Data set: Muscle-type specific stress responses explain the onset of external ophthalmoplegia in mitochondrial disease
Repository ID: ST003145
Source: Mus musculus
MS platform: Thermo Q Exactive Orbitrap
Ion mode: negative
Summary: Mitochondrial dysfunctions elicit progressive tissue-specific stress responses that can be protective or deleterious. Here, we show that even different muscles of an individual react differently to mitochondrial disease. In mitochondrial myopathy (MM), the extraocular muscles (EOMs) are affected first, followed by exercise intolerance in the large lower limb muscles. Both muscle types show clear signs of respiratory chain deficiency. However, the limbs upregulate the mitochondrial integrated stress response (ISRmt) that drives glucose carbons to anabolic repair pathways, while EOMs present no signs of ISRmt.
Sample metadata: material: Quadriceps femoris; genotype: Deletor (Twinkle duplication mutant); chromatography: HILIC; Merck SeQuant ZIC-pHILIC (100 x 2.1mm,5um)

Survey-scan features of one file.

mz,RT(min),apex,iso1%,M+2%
61.007,4.78,3.3e6,-,-
215.129,4.78,3.3e5,-,-
315.085,4.78,3.3e5,-,-
135.971,4.80,3.1e5,-,-
143.108,4.82,3.1e5,-,-
59.014,4.84,2.7e6,-,-
135.066,4.84,3.4e5,-,-
166.018,4.86,9.2e5,-,-
116.072,4.86,3.9e5,-,-
130.087,4.88,4.5e5,-,-
144.103,4.92,6.6e5,-,-
61.006,4.94,4.6e6,-,-
60.997,4.96,1.9e6,-,-
103.041,4.98,1.8e6,-,-
112.052,5.00,3.5e6,-,-
61.045,5.00,5.7e5,-,-
115.040,5.04,2.2e5,-,-
121.030,5.06,2.8e6,-,-
60.981,5.10,7.3e6,-,-
61.006,5.15,7.7e6,-,-
60.980,5.15,7.7e6,-,-
60.022,5.15,3.8e5,-,-
196.029,5.17,1.7e6,-,-
289.141,5.19,1.9e6,-,-
168.067,5.19,5.1e5,-,-
60.011,5.19,3.3e5,-,-
89.002,5.21,2.4e6,-,-
160.062,5.25,1.4e6,-,-
61.005,5.27,7.6e6,-,-
89.002,5.27,4.6e6,-,-
56.996,5.27,3.5e5,-,-
89.016,5.29,1.1e6,-,-
89.047,5.31,4.0e6,-,-
164.072,5.35,7.8e6,-,-
60.981,5.37,5.3e6,-,-
80.012,5.37,2.2e5,-,-
61.006,5.39,6.9e6,-,-
221.012,5.41,1.2e6,-,-
89.002,5.43,5.2e6,-,-
181.051,5.43,1.6e6,-,-
